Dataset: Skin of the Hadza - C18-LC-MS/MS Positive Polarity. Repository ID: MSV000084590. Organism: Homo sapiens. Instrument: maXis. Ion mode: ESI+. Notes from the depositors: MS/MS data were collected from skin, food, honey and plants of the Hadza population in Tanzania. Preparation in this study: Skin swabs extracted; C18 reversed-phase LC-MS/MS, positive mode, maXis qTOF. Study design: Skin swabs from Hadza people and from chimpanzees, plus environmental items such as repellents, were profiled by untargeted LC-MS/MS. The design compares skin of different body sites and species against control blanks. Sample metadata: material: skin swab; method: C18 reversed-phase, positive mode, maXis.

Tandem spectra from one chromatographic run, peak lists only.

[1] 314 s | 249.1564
M/Z: 84.042,136.073,137.081,172.097,198.983,207.173,209.106,214.916,219.069,228.031,232.102,233.100,243.116,243.966,249.157
intensity: 0.130,1.000,0.179,0.352,0.242,0.280,0.203,0.140,0.213,0.198,0.116,0.227,0.058,0.227,0.222

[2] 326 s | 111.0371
M/Z: 79.019,83.883,87.006,88.022,96.010,97.026,109.033
intensity: 0.375,0.078,1.000,0.922,0.297,0.938,0.828

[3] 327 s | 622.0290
M/Z: 173.090,199.168,204.981,208.133,239.121,272.945,276.953,290.008,290.919,299.108,309.155,321.248,326.784,346.958,349.759,379.215,391.155,393.976,395.141,402.857,412.043,413.974,429.864,435.870,441.282,471.080,475.387,523.720,534.302,539.997,564.241,572.888,580.245,605.415,620.219,622.025
intensity: 0.341,0.386,0.341,0.447,0.280,0.417,0.394,0.379,0.341,0.288,0.394,0.356,0.311,0.394,0.432,0.326,0.333,0.341,0.280,0.485,0.386,0.386,0.280,0.326,0.318,0.341,0.311,0.386,0.273,0.333,0.288,0.280,0.288,0.348,0.439,1.000

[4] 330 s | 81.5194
M/Z: 78.479,79.016,79.092
intensity: 0.042,1.000,0.092

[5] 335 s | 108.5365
M/Z: 97.009,97.986,98.010,98.931,100.131
intensity: 0.895,1.000,0.842,0.333,0.281

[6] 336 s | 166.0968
M/Z: 98.973,105.032,107.063,120.026,124.085,125.087,125.985,143.996,147.097,149.060,152.971,157.033,162.005,166.100
intensity: 0.337,0.332,0.271,0.025,1.000,0.322,0.528,0.548,0.292,0.191,0.186,0.191,0.513,0.573

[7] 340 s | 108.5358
M/Z: 79.936,96.012,97.028,97.990
intensity: 0.613,1.000,0.952,0.661

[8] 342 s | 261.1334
M/Z: 113.958,143.994,148.095,151.943,163.004,180.014,184.099,186.012,190.969,196.924,204.032,217.044,220.942,221.016,223.937,233.036,233.131,244.047,252.142,261.133
intensity: 0.223,0.134,0.259,0.107,0.192,0.179,0.143,0.147,0.237,0.156,0.250,0.250,0.147,0.094,0.295,0.241,0.214,0.201,0.223,1.000

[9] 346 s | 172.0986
M/Z: 89.060,114.088,125.980,130.011,131.008,150.013,154.960,161.930,172.100
intensity: 0.804,0.679,0.679,0.536,1.000,0.946,0.268,1.000,0.964

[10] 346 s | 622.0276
M/Z: 134.098,135.007,181.863,191.957,221.934,256.850,266.992,268.931,289.939,297.325,301.201,305.185,333.938,368.932,376.907,403.087,406.151,426.801,432.931,443.175,443.347,458.052,458.882,468.024,478.117,481.510,484.091,491.812,494.810,496.001,523.160,524.962,528.755,540.010,608.358,620.472
intensity: 0.471,0.391,0.494,0.471,0.345,0.494,0.494,0.425,0.471,0.609,0.414,0.333,0.483,0.310,0.402,0.356,0.517,0.655,0.414,0.425,0.598,0.483,0.471,0.448,0.540,0.310,0.506,0.632,0.448,0.517,0.414,0.333,0.483,0.333,1.000,0.494

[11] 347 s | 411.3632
M/Z: 100.110,114.101,133.089,147.115,161.131,165.156,173.099,186.113,223.168,231.163,232.934,294.926,301.191,310.950,319.247,328.201,337.219,338.341,340.088,341.229,345.081,348.334,350.331,352.153,352.952,363.048,371.174,376.331,377.326,380.769,387.208,396.010,405.106,408.707,409.190,411.362
intensity: 0.282,0.252,0.519,0.229,0.542,0.351,0.313,0.275,0.405,0.458,0.328,0.420,0.595,0.412,0.405,0.282,0.389,0.313,0.405,0.260,0.344,0.489,0.267,0.382,0.282,0.267,0.267,0.847,0.328,0.252,0.366,0.214,0.260,0.382,0.206,1.000

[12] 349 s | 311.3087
M/Z: 97.033,97.099,143.156,157.131,172.986,180.132,181.051,198.076,201.121,213.015,216.927,221.259,233.061,239.052,253.047,254.215,256.175,268.295,269.061,269.189,271.172,272.021,274.901,286.872,288.076,292.021,293.027,293.211,296.057,309.297,311.310
intensity: 0.469,0.365,0.104,0.287,0.383,0.469,0.478,0.304,0.496,0.478,0.469,0.043,0.443,0.330,0.478,0.626,0.565,0.435,0.452,0.626,0.348,0.330,0.461,0.209,0.296,0.348,0.383,0.409,0.626,0.270,1.000

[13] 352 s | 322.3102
M/Z: 116.976,167.080,176.972,209.978,212.014,212.203,225.078,254.899,264.161,265.093,266.185,266.847,273.007,283.125,288.953,289.098,297.158,307.281
intensity: 0.077,0.077,0.908,0.677,0.861,1.000,0.815,0.477,0.846,0.261,0.415,0.338,0.569,0.584,0.077,0.707,0.615,0.892

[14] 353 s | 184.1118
M/Z: 98.973,116.970,117.983,127.975,141.961,143.998,149.130,160.047,162.005,165.108,167.065,167.088,169.088,180.017,184.111
intensity: 0.335,0.361,0.387,0.284,0.400,0.639,0.284,0.432,0.303,0.264,0.264,0.400,0.297,0.355,1.000

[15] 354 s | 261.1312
M/Z: 89.024,97.937,118.998,144.020,161.015,163.171,168.058,169.088,173.103,177.102,179.004,183.089,184.099,191.092,204.035,204.134,214.917,218.149,237.164,246.039,259.119,261.129
intensity: 0.030,0.084,0.377,0.359,0.162,0.180,0.341,0.234,0.102,0.192,0.234,0.287,0.180,0.335,0.245,0.275,0.234,0.335,0.377,0.293,0.216,1.000

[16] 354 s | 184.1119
M/Z: 84.961,86.954,97.971,101.954,105.018,107.072,113.964,114.956,123.113,125.033,125.068,126.071,156.138,157.999,159.969,160.979,161.967,162.006,169.088,178.994,184.112
intensity: 0.376,0.364,0.346,0.333,0.173,0.401,0.235,0.370,0.247,0.321,0.309,0.370,0.358,0.383,0.302,0.247,0.691,0.512,0.271,0.370,1.000

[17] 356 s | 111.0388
M/Z: 79.019,87.004,88.022,91.023,97.027,98.016,99.012,105.869,106.017,111.039
intensity: 0.367,1.000,0.542,0.468,0.560,0.202,0.376,0.101,0.174,0.587

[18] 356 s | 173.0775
M/Z: 114.091,114.115,130.984,131.926,132.079,150.013,154.947,160.982,163.003,165.040,167.947,169.062
intensity: 0.740,1.000,0.493,0.766,0.597,0.364,0.390,1.000,0.766,0.688,0.610,0.805

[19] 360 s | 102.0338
M/Z: 79.016,88.021,91.026,97.029,100.030
intensity: 0.600,1.000,0.175,0.196,0.057

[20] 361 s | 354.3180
M/Z: 99.062,113.107,131.092,142.939,160.116,169.192,173.080,182.931,225.165,233.237,238.867,241.103,248.999,259.081,261.134,269.828,272.861,284.158,295.903,307.234,310.361,313.099,313.177,314.141,320.915,322.876,325.318,331.200,331.229,331.302,333.320,337.230,337.255,341.199,351.902,354.321
intensity: 0.357,0.198,0.484,0.484,0.437,0.302,0.540,0.246,0.310,0.365,0.325,0.373,0.428,0.214,0.556,0.087,0.310,0.389,0.349,0.302,0.278,0.294,0.381,0.182,0.571,0.357,0.333,0.365,0.286,1.000,0.135,0.302,0.325,0.230,0.095,0.500

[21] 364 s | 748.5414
M/Z: 89.060,171.075,221.141,251.096,261.106,333.176,343.286,348.822,370.309,371.166,374.676,377.231,417.228,426.958,431.811,452.813,459.292,494.024,496.892,498.058,605.704,631.161,650.198,662.744,665.162,669.554,669.713,707.255,710.330,711.348,732.544,743.357,745.554,746.450,747.004,748.548
intensity: 0.209,0.231,0.209,0.308,0.214,0.346,0.258,0.214,0.220,0.379,0.258,0.203,0.231,0.192,0.324,0.264,0.181,0.225,0.198,0.198,0.214,0.181,0.225,0.181,0.187,0.203,0.198,0.181,0.236,0.269,0.242,0.198,0.225,0.253,0.275,1.000

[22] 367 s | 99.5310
M/Z: 88.024,90.507,94.525,97.525,99.532
intensity: 1.000,0.446,0.409,0.518,0.409

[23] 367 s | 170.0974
M/Z: 111.082,127.076,130.065,141.976,170.098
intensity: 0.263,0.086,0.224,0.059,1.000

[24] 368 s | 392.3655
M/Z: 105.069,134.999,194.183,210.161,215.106,215.136,218.879,238.216,238.895,243.170,246.907,247.917,265.262,270.969,301.849,311.030,315.181,318.334,320.199,324.916,343.107,347.170,347.404,349.151,349.189,349.352,349.820,350.367,350.792,355.181,360.125,375.344,376.338,378.335,390.241,392.364
intensity: 0.124,0.109,0.120,0.167,0.120,0.142,0.146,0.185,0.065,0.105,0.171,0.146,0.091,0.164,0.215,0.095,0.065,0.149,0.156,0.142,0.146,0.058,0.233,0.124,0.160,0.320,0.120,0.124,0.207,0.076,0.225,0.287,0.182,0.185,0.189,1.000

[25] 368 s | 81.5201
M/Z: 79.017
intensity: 1.000

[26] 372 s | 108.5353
M/Z: 94.752,98.510,99.532
intensity: 0.060,0.723,1.000

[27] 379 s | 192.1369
M/Z: 97.988,105.063,108.939,119.053,132.891,137.055,151.950,152.950,167.977,192.139
intensity: 0.129,0.180,0.278,0.474,0.237,0.175,0.242,0.335,0.222,1.000

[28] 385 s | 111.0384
M/Z: 88.021,89.013,97.005,97.028,99.013,100.026
intensity: 1.000,0.376,0.145,0.453,0.444,0.367

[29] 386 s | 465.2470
M/Z: 149.058,194.042,199.126,222.969,229.918,231.129,236.164,265.081,268.918,269.077,270.207,272.775,273.183,301.152,343.819,349.189,361.160,377.354,383.297,385.294,385.375,385.781,386.086,386.969,387.102,387.264,387.297,405.169,405.998,418.157,419.052,424.176,425.138,450.149,460.202,463.257
intensity: 0.311,0.226,0.321,0.253,0.258,0.221,0.211,0.226,0.216,0.290,0.195,0.226,0.284,0.205,0.274,0.184,0.179,0.211,0.237,1.000,0.374,0.189,0.179,0.184,0.226,0.268,0.242,0.268,0.195,0.226,0.216,0.226,0.211,0.253,0.226,0.205

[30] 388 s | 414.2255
M/Z: 81.957,136.925,177.091,179.004,182.998,188.100,205.181,216.058,274.132,280.885,295.196,300.086,301.140,301.265,302.144,302.909,304.868,319.160,333.282,337.108,339.357,345.168,345.205,351.148,352.159,354.023,371.087,372.168,372.214,377.291,395.244,397.304,397.358,399.322,412.096,412.359
intensity: 0.031,0.168,0.258,0.117,0.158,0.100,0.141,0.041,0.148,0.158,0.107,0.113,1.000,0.038,0.409,0.096,0.055,0.082,0.203,0.127,0.172,0.062,0.072,0.213,0.134,0.148,0.093,0.096,0.141,0.161,0.161,0.179,0.034,0.141,0.110,0.113

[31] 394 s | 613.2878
M/Z: 125.064,218.907,262.912,276.097,279.181,331.068,337.016,337.119,369.274,375.238,381.208,411.047,421.308,446.296,452.162,453.135,456.195,460.836,474.352,489.299,496.192,500.066,524.162,528.262,531.259,533.336,535.870,541.227,543.296,548.127,553.086,564.950,567.178,593.277,611.246,613.287
intensity: 0.626,0.494,0.363,0.472,0.439,0.483,0.681,0.439,0.352,0.363,0.648,0.417,0.385,0.703,0.450,0.396,0.428,0.527,0.352,0.406,0.494,0.374,0.483,0.472,0.428,0.396,0.450,0.417,0.659,0.439,0.406,0.725,0.374,0.428,0.363,1.000

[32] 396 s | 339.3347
M/Z: 91.099,97.103,109.904,112.121,209.224,214.829,214.913,217.941,224.073,225.085,253.011,253.153,267.312,292.216,292.981,294.273,310.086,312.292,312.739,322.279,324.123,331.296,337.101,339.333
intensity: 0.167,0.349,0.026,0.292,0.203,0.271,0.062,0.276,0.172,0.229,0.156,0.255,0.255,0.307,0.260,0.240,0.224,0.286,0.089,0.271,0.083,0.375,0.229,1.000

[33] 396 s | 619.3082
M/Z: 89.059,111.052,177.107,179.113,251.145,265.161,292.883,293.864,309.687,325.908,331.943,339.225,359.860,381.170,404.195,451.190,467.080,477.215,478.314,484.294,499.354,499.384,499.392,513.268,539.097,539.342,539.423,539.868,540.016,540.412,541.435,557.992,598.071,612.545,617.433,619.313
intensity: 0.096,0.073,0.127,0.121,0.086,0.100,0.083,0.073,0.123,0.100,0.109,0.081,0.109,0.134,0.115,0.083,0.075,0.094,0.086,0.113,0.115,0.094,0.111,0.102,0.088,0.083,0.081,0.115,0.119,0.109,0.090,0.096,0.081,0.127,0.192,1.000

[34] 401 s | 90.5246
M/Z: 79.016,88.022,90.522
intensity: 1.000,0.576,0.132

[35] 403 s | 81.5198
M/Z: 79.017,79.054,79.153,79.398
intensity: 1.000,0.087,0.167,0.143

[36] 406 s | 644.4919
M/Z: 87.044,89.057,113.136,133.090,177.110,198.103,206.990,211.112,230.086,256.966,283.269,289.196,301.271,307.867,317.212,320.162,359.215,371.232,411.355,413.085,429.371,430.251,445.968,447.388,499.141,532.226,539.443,565.876,583.347,597.327,617.376,619.319,627.477,628.474,641.441,644.492
intensity: 0.468,0.308,0.429,0.314,0.449,0.346,0.276,0.340,0.481,0.340,0.263,0.244,0.385,0.321,0.289,0.244,0.256,0.327,0.314,0.327,0.289,0.372,0.295,0.244,0.365,0.282,0.378,0.333,0.250,0.269,0.346,0.256,0.404,0.410,0.269,1.000

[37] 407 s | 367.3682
M/Z: 101.077,140.063,143.117,147.119,172.094,172.121,199.036,217.117,219.122,220.015,223.131,223.866,237.133,241.152,251.902,254.098,259.862,283.189,289.284,301.911,316.141,324.331,325.367,327.191,327.235,327.947,338.310,341.217,348.156,350.307,350.341,351.324,363.911,365.355,367.372
intensity: 0.374,0.355,0.226,0.290,0.361,0.323,0.264,0.213,0.484,0.297,0.290,0.303,0.187,0.329,0.329,0.277,0.310,0.187,0.129,0.142,0.419,0.174,0.181,0.232,0.264,0.245,0.116,0.129,0.174,0.361,0.206,0.316,0.065,0.297,1.000

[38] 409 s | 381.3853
M/Z: 89.062,91.058,95.086,107.971,133.969,162.145,172.103,177.116,179.178,181.096,181.158,229.105,233.177,269.198,280.260,296.150,311.307,312.793,322.113,323.252,323.763,338.337,338.857,341.225,343.222,350.264,353.351,358.174,359.183,359.224,360.224,363.311,364.323,373.214,379.324,379.386
intensity: 0.437,0.458,0.469,0.344,0.562,0.500,0.594,0.615,0.146,0.437,0.437,0.375,0.313,0.521,0.094,0.375,0.417,0.437,0.365,0.657,0.490,0.448,0.344,0.344,0.313,0.375,0.208,0.417,0.344,0.437,0.271,0.802,1.000,0.396,0.406,0.594

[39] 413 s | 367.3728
M/Z: 119.061,124.088,129.103,169.195,177.166,179.181,183.138,188.095,205.062,229.003,230.927,236.926,238.189,254.098,255.110,266.199,269.257,279.266,287.068,288.194,301.901,309.201,310.204,313.145,320.267,322.354,324.345,327.226,333.360,339.164,345.240,349.290,350.343,351.318,365.359,367.372
intensity: 0.431,0.431,0.245,0.392,0.598,0.500,0.559,0.451,0.539,0.274,0.569,0.343,0.314,0.510,0.500,0.471,0.451,0.520,0.216,0.412,0.118,0.431,0.294,0.422,0.196,0.245,0.549,0.412,0.627,0.373,0.471,0.167,0.529,0.422,0.667,1.000

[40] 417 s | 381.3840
M/Z: 109.099,124.123,145.103,149.128,167.175,169.077,180.000,202.923,235.016,246.969,255.252,256.871,257.142,258.000,260.058,276.964,292.995,294.846,306.300,315.237,336.331,337.323,338.332,338.855,340.031,341.215,348.289,356.200,363.305,381.385
intensity: 0.308,0.379,0.290,0.367,0.237,0.331,0.065,0.225,0.231,0.201,0.189,0.260,0.290,0.266,0.308,0.225,0.302,0.030,0.272,0.195,0.249,0.249,0.225,0.154,0.112,0.243,0.083,0.231,0.266,1.000
